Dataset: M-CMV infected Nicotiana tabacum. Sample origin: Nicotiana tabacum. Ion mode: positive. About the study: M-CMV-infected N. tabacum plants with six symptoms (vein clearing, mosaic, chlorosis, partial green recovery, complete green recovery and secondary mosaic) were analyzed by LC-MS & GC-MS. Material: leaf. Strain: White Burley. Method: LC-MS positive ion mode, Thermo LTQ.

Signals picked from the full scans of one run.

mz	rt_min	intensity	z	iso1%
382.4	3.86	2.7e4	-	-
763.3	3.86	2.3e4	-	-
360.3	3.86	1.9e4	-	-
981.4	3.86	1.7e4	-	-
318.4	3.86	1.5e4	-	-
762.6	3.87	5.2e4	-	-
764.1	3.87	3.5e4	1	27
445.5	3.87	2.7e4	-	-
843.2	3.87	2.7e4	-	-
370.4	3.87	2.7e4	-	-
758.4	3.87	2.1e4	1	40
855.5	3.87	1.6e4	-	-
520.3	3.88	4.9e4	1	38
186.1	3.88	4.8e4	-	-
209.1	3.88	4.5e4	-	-
666.2	3.88	4.0e4	-	-
671.3	3.88	2.3e4	-	-
483.2	3.88	1.6e4	-	-
120.0	3.88	1.5e4	-	-
419.3	3.88	2.2e4	-	-
804.4	3.88	2.0e4	-	-
525.3	3.88	1.9e4	-	-
312.1	3.88	1.8e4	-	-
999.5	3.88	1.7e4	-	-
848.2	3.88	1.6e4	-	-
820.6	3.89	2.4e4	-	-
313.1	3.89	2.4e4	-	-
844.6	3.89	2.2e4	-	-
501.2	3.89	2.1e4	-	-
622.2	3.89	1.8e4	-	-
432.2	3.89	1.5e4	-	-
823.3	3.90	6.8e4	1	43
471.5	3.90	4.2e4	-	-
510.2	3.90	4.1e4	1	45
336.3	3.90	3.7e4	-	-
495.4	3.90	2.5e4	-	-
849.0	3.90	1.7e4	-	-
478.4	3.90	1.4e4	-	-
847.1	3.91	6.6e4	-	-
931.8	3.91	3.8e4	-	-
